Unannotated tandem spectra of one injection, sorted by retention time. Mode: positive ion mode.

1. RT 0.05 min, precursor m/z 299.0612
64.994 → 3, 73.047 → 10, 75.044 → 5, 91.058 → 22, 93.054 → 6, 224.975 → 7, 225.043 → 5, 227.040 → 8, 267.016 → 5, 268.996 → 35, 283.049 → 16, 284.029 → 4, 285.028 → 100, 299.060 → 7

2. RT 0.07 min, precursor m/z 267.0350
73.047 → 55, 91.058 → 100, 227.021 → 16, 229.002 → 19, 247.010 → 9, 252.982 → 16

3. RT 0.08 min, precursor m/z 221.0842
73.047 → 40, 91.058 → 100, 221.085 → 10

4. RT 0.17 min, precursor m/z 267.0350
52.046 → 12, 70.992 → 8, 73.047 → 56, 91.058 → 100, 227.022 → 15, 229.001 → 26, 251.005 → 10, 252.983 → 25, 265.019 → 15, 267.033 → 15

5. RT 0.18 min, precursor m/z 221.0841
73.047 → 41, 91.058 → 100, 221.085 → 9

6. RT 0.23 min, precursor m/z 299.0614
91.058 → 25, 221.096 → 25, 263.318 → 11, 268.995 → 29, 285.028 → 83, 299.061 → 100

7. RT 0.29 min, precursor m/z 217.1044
84.960 → 7, 111.044 → 12, 116.962 → 9, 130.016 → 7, 134.973 → 14, 148.026 → 7, 155.069 → 18, 173.080 → 13, 194.030 → 8, 217.104 → 100

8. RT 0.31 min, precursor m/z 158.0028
72.081 → 4, 78.997 → 9, 97.008 → 36, 106.992 → 22, 113.060 → 4, 125.002 → 100

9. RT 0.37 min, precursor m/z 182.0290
80.945 → 5, 116.966 → 18, 130.982 → 21, 144.997 → 15, 156.997 → 8, 159.013 → 100, 175.008 → 3

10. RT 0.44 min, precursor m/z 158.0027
72.081 → 7, 78.998 → 8, 97.008 → 35, 106.992 → 24, 113.060 → 6, 125.002 → 100

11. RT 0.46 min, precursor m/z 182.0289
80.945 → 6, 116.966 → 17, 130.982 → 20, 144.997 → 15, 156.997 → 7, 159.013 → 100, 175.008 → 3

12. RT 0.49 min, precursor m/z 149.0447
65.039 → 11, 73.047 → 39, 75.027 → 23, 91.058 → 100, 93.037 → 45, 121.028 → 48, 121.039 → 15, 149.044 → 52

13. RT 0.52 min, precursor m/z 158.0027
72.081 → 6, 78.997 → 8, 97.008 → 35, 106.992 → 22, 113.060 → 6, 125.003 → 100

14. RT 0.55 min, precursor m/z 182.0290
80.945 → 5, 116.966 → 21, 130.982 → 25, 139.982 → 4, 144.997 → 16, 156.997 → 5, 159.013 → 100, 175.008 → 3, 176.981 → 4

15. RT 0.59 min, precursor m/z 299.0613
91.057 → 10, 268.996 → 11, 283.030 → 17, 285.028 → 25, 299.061 → 100

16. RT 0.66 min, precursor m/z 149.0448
73.047 → 44, 73.051 → 8, 75.027 → 22, 91.058 → 100, 93.037 → 53, 121.028 → 36, 121.038 → 10, 136.001 → 11, 149.045 → 49

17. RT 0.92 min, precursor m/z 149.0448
65.039 → 16, 73.047 → 37, 75.027 → 22, 91.058 → 100, 93.037 → 45, 95.934 → 8, 115.970 → 13, 116.966 → 11, 121.028 → 30, 121.039 → 12, 122.958 → 7, 149.045 → 53

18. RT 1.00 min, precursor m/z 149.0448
65.039 → 13, 73.047 → 44, 73.062 → 8, 75.027 → 21, 91.058 → 100, 93.037 → 43, 121.028 → 31, 121.039 → 15, 149.045 → 49

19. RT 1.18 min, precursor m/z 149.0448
73.047 → 42, 75.027 → 29, 85.075 → 11, 91.058 → 100, 93.037 → 47, 115.970 → 11, 121.028 → 37, 149.045 → 61

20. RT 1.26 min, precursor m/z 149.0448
65.039 → 26, 73.047 → 51, 75.027 → 26, 91.058 → 100, 93.037 → 44, 111.119 → 9, 115.970 → 17, 121.029 → 46, 121.038 → 16, 149.045 → 60

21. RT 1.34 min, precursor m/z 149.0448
65.039 → 11, 73.047 → 38, 75.027 → 25, 91.058 → 100, 93.037 → 45, 115.970 → 9, 116.966 → 11, 121.028 → 32, 121.038 → 9, 149.044 → 52

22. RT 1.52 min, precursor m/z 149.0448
65.039 → 16, 73.047 → 42, 75.027 → 20, 91.058 → 100, 93.037 → 44, 115.970 → 9, 121.028 → 36, 121.038 → 9, 138.986 → 8, 149.044 → 40

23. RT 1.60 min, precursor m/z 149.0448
65.039 → 16, 73.047 → 47, 75.026 → 31, 91.058 → 100, 93.037 → 61, 115.970 → 13, 116.966 → 15, 121.029 → 53, 121.038 → 12, 121.064 → 10, 138.985 → 11, 149.045 → 59

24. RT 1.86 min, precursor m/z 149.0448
73.047 → 41, 75.027 → 34, 91.020 → 8, 91.058 → 100, 93.037 → 47, 99.039 → 9, 115.970 → 19, 121.028 → 30, 149.044 → 54

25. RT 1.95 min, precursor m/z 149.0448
73.047 → 38, 75.026 → 28, 91.058 → 100, 93.037 → 50, 111.044 → 6, 115.970 → 9, 121.029 → 22, 139.819 → 4, 149.045 → 50

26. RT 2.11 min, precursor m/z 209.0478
50.926 → 12, 88.901 → 10, 185.927 → 16, 203.938 → 100, 206.235 → 13, 209.046 → 71

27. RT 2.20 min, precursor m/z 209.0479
85.974 → 9, 91.058 → 11, 185.928 → 19, 203.938 → 100, 209.048 → 40

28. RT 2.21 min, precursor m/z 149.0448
73.047 → 31, 75.027 → 20, 91.058 → 100, 93.037 → 41, 115.970 → 12, 121.029 → 38, 121.039 → 8, 149.045 → 43

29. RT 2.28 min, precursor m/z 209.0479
53.917 → 9, 84.995 → 11, 92.919 → 10, 128.007 → 12, 185.928 → 19, 203.938 → 100, 209.048 → 30

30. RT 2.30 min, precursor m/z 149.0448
65.039 → 14, 73.047 → 41, 75.027 → 21, 91.058 → 100, 93.037 → 48, 93.071 → 9, 107.033 → 9, 121.028 → 33, 131.033 → 10, 149.045 → 49

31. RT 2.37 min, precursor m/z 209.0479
68.916 → 12, 125.829 → 12, 185.928 → 19, 203.939 → 100, 209.048 → 32

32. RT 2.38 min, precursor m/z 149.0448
51.973 → 9, 65.039 → 12, 73.047 → 45, 75.027 → 22, 91.058 → 100, 93.037 → 51, 116.966 → 13, 121.028 → 35, 121.038 → 11, 135.073 → 11, 149.044 → 60

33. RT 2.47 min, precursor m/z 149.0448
65.039 → 10, 73.047 → 35, 75.026 → 23, 76.024 → 9, 91.058 → 100, 93.037 → 58, 93.070 → 11, 121.028 → 33, 131.050 → 11, 138.987 → 11, 149.044 → 48

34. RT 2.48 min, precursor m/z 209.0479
53.044 → 10, 64.042 → 12, 84.065 → 12, 106.944 → 11, 119.114 → 11, 185.927 → 21, 203.938 → 100, 209.048 → 39

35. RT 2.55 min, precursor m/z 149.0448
73.047 → 49, 75.027 → 30, 91.058 → 100, 93.037 → 54, 115.970 → 10, 119.866 → 10, 121.028 → 44, 121.038 → 9, 149.045 → 57

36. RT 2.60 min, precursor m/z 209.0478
107.938 → 16, 185.927 → 33, 203.938 → 100, 209.048 → 40

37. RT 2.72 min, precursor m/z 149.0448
65.039 → 21, 73.047 → 53, 75.026 → 27, 91.058 → 100, 93.037 → 67, 115.970 → 15, 116.155 → 14, 116.966 → 12, 121.028 → 41, 121.065 → 13, 137.087 → 14, 140.130 → 12, 149.045 → 67

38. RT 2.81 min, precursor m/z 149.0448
73.047 → 49, 75.027 → 34, 91.058 → 100, 93.037 → 40, 93.070 → 13, 116.966 → 12, 121.028 → 50, 121.038 → 13, 149.045 → 67

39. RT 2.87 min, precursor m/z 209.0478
57.071 → 12, 82.014 → 11, 95.123 → 10, 185.927 → 24, 203.938 → 100, 209.047 → 26

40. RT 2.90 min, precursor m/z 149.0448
65.039 → 17, 73.047 → 33, 75.027 → 27, 91.058 → 100, 93.037 → 45, 121.028 → 49, 128.904 → 10, 149.044 → 62

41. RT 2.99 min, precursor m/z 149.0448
65.039 → 13, 73.047 → 31, 75.027 → 21, 91.058 → 100, 93.037 → 47, 121.028 → 34, 121.039 → 11, 140.081 → 8, 149.044 → 40

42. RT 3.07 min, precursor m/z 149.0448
54.910 → 10, 65.039 → 22, 73.047 → 44, 75.027 → 18, 91.058 → 100, 93.037 → 56, 102.946 → 9, 121.028 → 46, 121.038 → 11, 149.044 → 47

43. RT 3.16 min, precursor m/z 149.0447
65.039 → 17, 73.047 → 45, 75.026 → 21, 91.058 → 100, 93.037 → 66, 121.028 → 47, 121.039 → 12, 149.044 → 55

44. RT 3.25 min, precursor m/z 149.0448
65.039 → 16, 73.047 → 51, 75.027 → 33, 91.058 → 100, 93.037 → 54, 115.970 → 11, 121.028 → 40, 121.039 → 12, 133.014 → 11, 149.045 → 47

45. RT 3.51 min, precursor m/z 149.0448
65.039 → 12, 73.047 → 38, 75.027 → 21, 80.926 → 10, 91.058 → 100, 93.037 → 41, 121.029 → 48, 149.044 → 54

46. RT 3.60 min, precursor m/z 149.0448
73.047 → 47, 75.026 → 16, 91.058 → 100, 93.037 → 34, 121.028 → 38, 149.045 → 56

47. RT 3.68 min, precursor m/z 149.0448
61.896 → 10, 65.039 → 17, 73.047 → 49, 75.027 → 32, 91.058 → 100, 93.037 → 47, 121.028 → 55, 149.044 → 55

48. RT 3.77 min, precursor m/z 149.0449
65.039 → 18, 73.047 → 46, 75.027 → 33, 75.080 → 8, 77.052 → 8, 91.058 → 100, 93.037 → 37, 121.029 → 61, 121.037 → 12, 149.045 → 52

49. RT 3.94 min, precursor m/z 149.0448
65.039 → 10, 73.047 → 40, 75.027 → 26, 91.058 → 100, 93.037 → 53, 115.970 → 14, 121.028 → 53, 121.038 → 15, 121.064 → 12, 149.045 → 72

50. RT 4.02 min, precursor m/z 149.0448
65.039 → 13, 73.047 → 56, 73.980 → 12, 75.027 → 31, 91.058 → 100, 93.037 → 47, 96.891 → 10, 121.029 → 60, 121.038 → 12, 149.045 → 47

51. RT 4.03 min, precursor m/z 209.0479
89.861 → 12, 185.927 → 22, 203.938 → 100, 209.046 → 13

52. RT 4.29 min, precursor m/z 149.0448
58.954 → 10, 65.039 → 22, 71.079 → 12, 73.047 → 53, 74.941 → 9, 75.026 → 23, 91.058 → 100, 93.037 → 48, 110.850 → 10, 121.029 → 63, 121.038 → 11, 123.017 → 10, 126.075 → 10, 149.044 → 58

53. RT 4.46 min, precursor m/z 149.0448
64.937 → 11, 65.039 → 17, 73.047 → 34, 75.026 → 29, 83.958 → 10, 85.114 → 12, 91.058 → 100, 93.037 → 49, 121.028 → 46, 121.038 → 13, 149.044 → 61

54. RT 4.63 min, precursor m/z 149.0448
65.039 → 23, 73.047 → 31, 75.026 → 32, 91.058 → 100, 92.043 → 11, 93.037 → 34, 121.028 → 60, 149.045 → 42

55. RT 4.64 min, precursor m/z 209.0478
88.086 → 17, 145.893 → 22, 185.927 → 26, 203.938 → 100

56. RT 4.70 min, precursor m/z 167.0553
77.099 → 22, 84.960 → 38, 95.085 → 22, 139.123 → 100, 167.055 → 64

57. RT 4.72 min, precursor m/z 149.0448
65.039 → 16, 73.047 → 47, 75.027 → 36, 89.035 → 11, 91.058 → 100, 93.037 → 50, 121.028 → 39, 149.044 → 60

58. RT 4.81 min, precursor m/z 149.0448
51.902 → 13, 65.039 → 13, 73.047 → 30, 75.027 → 30, 91.058 → 100, 93.037 → 37, 110.941 → 11, 121.028 → 63, 121.038 → 15, 130.911 → 11, 149.045 → 45

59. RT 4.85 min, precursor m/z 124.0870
51.933 → 6, 83.061 → 11, 104.060 → 8, 124.087 → 100

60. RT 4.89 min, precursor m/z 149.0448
65.039 → 20, 73.047 → 41, 75.027 → 42, 91.058 → 100, 93.037 → 53, 98.884 → 13, 121.028 → 63, 121.038 → 18, 149.044 → 53

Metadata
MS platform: Q Exactive HF
Sample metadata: run type: blank
Title: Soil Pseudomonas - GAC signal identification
